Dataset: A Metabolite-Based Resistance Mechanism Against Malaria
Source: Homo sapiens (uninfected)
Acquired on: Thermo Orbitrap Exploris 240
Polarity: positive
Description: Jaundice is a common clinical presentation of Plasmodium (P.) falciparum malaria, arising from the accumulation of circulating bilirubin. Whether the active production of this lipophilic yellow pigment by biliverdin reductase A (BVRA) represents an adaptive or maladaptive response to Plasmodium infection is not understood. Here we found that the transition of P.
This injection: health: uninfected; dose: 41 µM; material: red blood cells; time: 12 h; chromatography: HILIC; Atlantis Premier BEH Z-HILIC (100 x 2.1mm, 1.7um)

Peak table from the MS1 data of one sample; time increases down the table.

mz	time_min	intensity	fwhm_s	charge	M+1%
226.165	0.93	3.2e5	3	-	-
401.261	0.93	3.1e5	6	-	-
363.154	0.93	3.0e5	4	-	-
254.159	0.93	2.9e5	6	-	-
356.279	0.93	2.7e5	4	-	-
346.331	0.93	2.6e5	5	-	-
703.573	0.93	2.2e5	4	-	-
144.982	0.93	1.9e5	12	-	-
442.352	0.93	1.9e5	4	-	-
430.264	0.93	1.7e5	4	-	-
544.228	0.93	1.6e5	5	-	-
116.070	0.93	1.3e5	21	-	-
740.462	0.93	1.3e5	4	-	-
254.196	0.93	9.8e4	4	-	-
198.076	0.95	6.7e5	4	-	-
170.117	0.95	6.3e5	4	-	-
260.185	0.95	5.6e5	3	-	-
223.154	0.95	5.3e5	5	-	-
182.985	0.95	5.1e5	6	-	-
188.128	0.95	4.1e5	4	-	-
328.232	0.95	4.1e5	4	-	-
258.097	0.95	3.8e5	5	-	-
186.221	0.95	3.6e5	3	-	-
528.392	0.95	3.6e5	6	-	-
302.102	0.95	3.3e5	7	-	-
347.123	0.95	2.7e5	5	-	-
287.080	0.95	2.7e5	9	-	-
139.123	0.95	2.6e5	4	-	-
258.170	0.95	1.4e5	5	-	-
194.117	0.96	5.6e5	10	-	-
291.156	0.96	4.1e5	3	-	-
186.981	0.96	3.5e5	7	-	-
184.144	0.96	2.2e5	4	-	-
185.983	0.96	1.8e5	7	-	-
243.279	0.96	1.6e5	3	-	-
122.096	0.96	1.6e5	11	-	-
90.055	0.96	1.5e5	26	-	-
167.012	0.96	1.5e5	5	-	-
100.112	0.98	2.0e5	15	-	-
97.076	0.98	2.0e5	19	-	-
796.947	0.98	1.8e5	3	-	-
797.317	0.98	1.2e5	7	-	-
797.211	1.00	2.5e5	7	-	-
841.445	1.00	1.6e5	7	-	-
841.166	1.00	1.3e5	7	3	113
757.501	1.00	1.3e5	5	-	-
797.369	1.00	1.2e5	6	-	-
131.118	1.00	1.1e5	26	-	-
891.000	1.00	9.0e4	6	-	-
841.612	1.00	8.3e4	7	-	-
225.126	1.00	8.1e4	8	-	-
840.998	1.00	6.3e4	6	-	-
795.046	1.00	5.5e4	6	-	-
73.076	1.00	5.2e4	13	-	-
841.222	1.01	3.0e5	6	-	-
797.106	1.01	2.9e5	7	-	-
841.389	1.01	2.3e5	7	-	-
797.158	1.01	1.9e5	7	-	-
757.302	1.01	1.5e5	6	-	-
90.091	1.01	1.1e5	19	-	-
757.202	1.01	9.7e4	6	-	-
890.941	1.01	8.1e4	6	-	-
115.086	1.01	6.3e4	19	-	-
841.278	1.03	2.2e5	6	-	-
890.824	1.03	8.8e4	7	-	-
890.529	1.03	8.4e4	5	-	-
268.175	1.03	6.2e4	6	-	-
243.183	1.03	5.6e4	7	-	-
277.104	1.04	3.7e5	4	-	-
797.054	1.04	3.2e5	6	-	-
198.076	1.04	3.0e5	4	-	-
841.333	1.04	2.2e5	6	-	-
258.097	1.04	1.8e5	4	-	-
305.157	1.04	1.3e5	4	-	-
757.101	1.04	7.9e4	6	-	-
151.096	1.06	6.3e5	17	1	7
173.078	1.06	3.8e5	15	-	-
261.111	1.06	2.4e5	5	-	-
796.895	1.06	1.7e5	6	-	-
189.052	1.06	1.5e5	17	-	-
195.116	1.06	1.3e5	6	-	-
797.265	1.06	1.2e5	6	-	-
195.128	1.06	9.8e4	8	-	-
129.102	1.06	5.5e4	10	-	-
150.055	1.07	5.0e5	15	1	8
118.086	1.07	2.7e5	20	-	-
104.107	1.07	6.1e4	9	-	-
202.142	1.07	5.7e4	7	-	-
227.175	1.07	5.2e4	8	-	-
284.187	1.09	4.3e5	12	1	11
283.191	1.09	1.2e5	10	-	-
388.316	1.09	6.7e4	29	-	-
196.154	1.10	2.0e5	13	1	10
168.123	1.12	2.0e5	16	-	-
74.060	1.14	1.1e5	26	-	-
88.075	1.17	2.6e5	13	-	-
175.086	1.18	1.1e5	19	-	-
232.154	1.18	7.6e4	13	-	-
113.107	1.20	2.6e5	33	1	8
240.161	1.21	1.2e5	13	-	-
